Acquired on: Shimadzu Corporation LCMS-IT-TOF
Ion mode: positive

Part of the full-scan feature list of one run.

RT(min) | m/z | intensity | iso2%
6.04 | 197.079 | 4.3e5 | -
6.05 | 190.049 | 1.0e7 | -
6.05 | 162.053 | 2.6e6 | -
6.05 | 157.075 | 2.5e5 | -
6.05 | 143.107 | 2.3e5 | -
6.08 | 125.094 | 4.4e5 | -
6.12 | 160.097 | 7.6e6 | -
6.12 | 172.096 | 3.6e5 | -
6.12 | 144.080 | 2.6e5 | -
6.15 | 152.070 | 2.3e6 | -
6.15 | 153.069 | 4.2e5 | -
6.19 | 123.055 | 4.7e5 | -
6.19 | 150.054 | 2.5e5 | -
6.20 | 84.059 | 4.0e5 | -
6.24 | 61.037 | 1.8e6 | -
6.29 | 100.522 | 5.4e5 | -
6.29 | 122.545 | 4.4e5 | -
6.30 | 111.017 | 2.9e5 | -
6.33 | 146.062 | 6.1e5 | -
6.33 | 118.077 | 2.8e5 | -
6.35 | 153.069 | 2.7e5 | -
6.39 | 134.059 | 1.8e6 | -
6.39 | 171.099 | 3.3e5 | -
6.42 | 119.520 | 4.5e5 | -
6.44 | 111.533 | 1.4e6 | -
6.45 | 132.049 | 4.2e5 | -
6.45 | 118.080 | 3.5e5 | -
6.47 | 144.079 | 1.3e6 | -
6.47 | 112.030 | 2.4e5 | -
6.49 | 102.031 | 1.1e6 | -
6.49 | 103.063 | 4.5e5 | -
6.50 | 120.921 | 3.5e5 | -
6.57 | 95.045 | 2.9e6 | -
6.57 | 180.376 | 4.7e5 | -
6.57 | 105.266 | 3.1e5 | -
6.58 | 180.066 | 1.7e7 | -
6.58 | 105.031 | 1.1e7 | -
6.58 | 118.062 | 1.9e6 | -
6.58 | 91.037 | 1.7e6 | -
6.58 | 180.313 | 3.7e5 | -
6.58 | 77.036 | 3.3e5 | -
6.64 | 171.051 | 2.5e5 | -
6.65 | 122.069 | 7.2e5 | -
6.65 | 173.114 | 5.7e5 | -
6.67 | 192.103 | 2.2e6 | -
6.67 | 160.096 | 3.0e5 | -
6.67 | 161.079 | 2.7e5 | -
6.69 | 188.073 | 5.6e6 | -
6.69 | 130.540 | 4.2e5 | -
6.69 | 94.041 | 2.5e5 | -
6.70 | 84.061 | 3.7e5 | -
6.74 | 153.067 | 3.1e5 | -
6.74 | 112.023 | 2.9e5 | -
6.74 | 118.080 | 2.5e5 | -
6.75 | 185.079 | 5.3e5 | -
6.80 | 119.520 | 5.0e5 | -
6.80 | 103.545 | 2.9e5 | -
6.80 | 121.324 | 2.9e5 | -
6.80 | 121.274 | 2.2e5 | -
6.85 | 175.147 | 1.3e6 | -
6.87 | 81.518 | 2.2e5 | -
6.90 | 164.039 | 2.3e5 | -
6.94 | 147.044 | 1.4e6 | -
6.95 | 103.063 | 5.6e5 | -
6.97 | 172.097 | 2.5e5 | -
6.99 | 100.522 | 5.2e5 | -
7.02 | 160.098 | 3.3e5 | -
7.02 | 89.503 | 2.3e5 | -
7.05 | 176.038 | 2.2e6 | -
7.05 | 105.036 | 3.7e5 | -
7.07 | 134.026 | 2.0e6 | -
7.07 | 88.017 | 5.5e5 | -
7.07 | 118.073 | 2.8e5 | -
7.08 | 107.046 | 2.6e5 | -
7.14 | 102.031 | 1.4e6 | -
7.14 | 91.021 | 6.4e5 | -
7.14 | 122.545 | 5.7e5 | -
7.14 | 182.079 | 5.2e5 | -
7.14 | 130.540 | 4.4e5 | -
7.15 | 110.018 | 1.0e6 | -
7.15 | 119.520 | 5.7e5 | -
7.17 | 111.532 | 1.6e6 | -
7.17 | 123.053 | 5.1e5 | -
7.17 | 132.048 | 4.4e5 | -
7.17 | 112.028 | 3.8e5 | -
7.17 | 111.017 | 3.3e5 | -
7.24 | 172.095 | 1.5e7 | -
7.24 | 146.551 | 4.0e5 | -
7.24 | 176.565 | 2.6e5 | -
7.25 | 194.077 | 5.8e5 | -
7.25 | 167.064 | 2.5e5 | -
7.30 | 94.041 | 2.4e5 | -
7.32 | 134.095 | 8.4e5 | -
7.37 | 194.406 | 2.9e5 | -
7.39 | 194.080 | 1.6e7 | -
7.39 | 91.049 | 1.5e6 | -
7.39 | 76.036 | 3.7e5 | -
7.40 | 172.095 | 1.1e6 | -
7.42 | 157.544 | 3.4e5 | -
7.45 | 94.042 | 3.0e5 | -
